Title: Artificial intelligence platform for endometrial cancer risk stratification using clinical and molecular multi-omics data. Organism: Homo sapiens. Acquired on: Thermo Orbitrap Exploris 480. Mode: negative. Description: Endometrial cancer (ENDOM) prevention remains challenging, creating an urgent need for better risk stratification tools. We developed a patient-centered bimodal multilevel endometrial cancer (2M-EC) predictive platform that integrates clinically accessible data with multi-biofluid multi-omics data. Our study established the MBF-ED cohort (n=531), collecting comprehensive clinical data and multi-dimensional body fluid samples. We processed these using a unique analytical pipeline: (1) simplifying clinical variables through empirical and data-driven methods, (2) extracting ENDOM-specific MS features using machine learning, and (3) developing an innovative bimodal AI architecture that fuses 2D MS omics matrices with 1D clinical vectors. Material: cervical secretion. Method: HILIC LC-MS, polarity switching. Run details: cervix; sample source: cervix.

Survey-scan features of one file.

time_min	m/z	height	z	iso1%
3.38	183.002	3.9e5	-	-
3.38	733.550	3.8e5	-	-
3.38	204.034	3.7e5	-	-
3.38	113.036	3.1e5	-	-
3.38	388.188	3.0e5	-	-
3.38	769.624	1.5e5	-	-
3.38	371.039	1.5e5	-	-
3.38	94.030	1.3e5	-	-
3.39	200.129	2.1e6	1	10
3.39	289.141	7.3e5	-	-
3.39	305.023	6.7e5	-	-
3.39	96.960	4.8e5	-	-
3.39	165.077	3.7e5	-	-
3.39	387.027	3.7e5	-	-
3.39	943.507	2.9e5	-	-
3.39	166.015	2.3e5	-	-
3.39	210.039	2.0e5	-	-
3.39	146.025	1.9e5	-	-
3.39	179.032	1.9e5	-	-
3.39	158.989	1.7e5	-	-
3.39	183.078	1.7e5	-	-
3.39	248.058	1.6e5	-	-
3.39	129.092	1.3e5	-	-
3.40	176.039	1.1e6	-	-
3.40	290.068	8.5e5	-	-
3.40	913.581	7.5e5	-	-
3.40	98.396	7.1e5	-	-
3.40	266.024	7.0e5	-	-
3.40	968.705	6.2e5	1	66
3.40	154.948	6.0e5	-	-
3.40	224.962	4.2e5	-	-
3.40	98.507	3.5e5	-	-
3.40	95.935	2.9e5	-	-
3.40	268.021	2.7e5	-	-
3.40	222.111	2.3e5	-	-
3.40	143.021	2.3e5	-	-
3.40	307.228	2.3e5	-	-
3.40	451.249	2.3e5	-	-
3.40	690.560	2.2e5	-	-
3.40	176.929	2.0e5	-	-
3.40	197.943	1.7e5	-	-
3.40	306.042	1.2e5	-	-
3.41	970.720	1.5e6	1	55
3.41	188.093	1.3e6	1	10
3.41	142.020	8.5e5	-	-
3.41	146.966	8.1e5	-	-
3.41	180.034	8.0e5	-	-
3.41	95.025	6.6e5	-	-
3.41	141.980	6.4e5	-	-
3.41	605.167	4.9e5	1	38
3.41	968.558	4.0e5	-	-
3.41	1006.695	3.2e5	1	45
3.41	293.043	3.2e5	-	-
3.41	609.183	2.9e5	-	-
3.41	871.534	2.3e5	-	-
3.41	143.992	2.1e5	-	-
3.41	329.079	2.0e5	-	-
3.41	138.031	1.9e5	-	-
3.41	86.000	1.4e5	-	-
3.41	1004.680	1.4e5	-	-
3.42	156.991	1.4e6	-	-
3.42	101.061	7.3e5	-	-
3.42	881.518	6.9e5	-	-
3.42	490.331	5.6e5	-	-
3.42	128.035	5.2e5	-	-
3.42	310.116	2.7e5	-	-
3.42	845.674	1.5e5	-	-
3.42	135.028	1.2e5	-	-
3.42	556.318	1.1e5	-	-
3.43	196.994	4.3e5	-	-
3.43	86.025	3.5e5	-	-
3.43	713.561	2.2e5	-	-
3.43	140.035	1.7e5	-	-
3.45	172.958	1.2e6	-	-
3.45	172.098	4.2e5	-	-
3.45	82.961	3.9e5	-	-
3.45	143.072	3.5e5	-	-
3.45	538.352	2.2e5	-	-
3.45	457.304	2.0e5	-	-
3.45	944.702	1.7e5	-	-
3.45	179.108	1.6e5	-	-
3.45	155.021	1.4e5	-	-
3.45	126.020	1.3e5	-	-
3.45	170.057	1.1e5	-	-
3.46	546.394	9.4e5	1	33
3.46	110.976	8.5e5	-	-
3.46	737.538	6.9e5	1	50
3.46	261.128	6.6e5	-	-
3.46	488.315	6.0e5	-	-
3.46	231.992	4.9e5	-	-
3.46	155.002	3.5e5	-	-
3.46	183.028	3.5e5	-	-
3.46	224.068	3.2e5	-	-
3.46	715.576	3.2e5	-	-
3.46	546.319	3.0e5	-	-
3.46	158.046	2.7e5	-	-
3.46	789.613	2.0e5	-	-
3.46	130.087	1.9e5	-	-
3.46	601.393	1.6e5	-	-
3.46	701.559	1.6e5	-	-
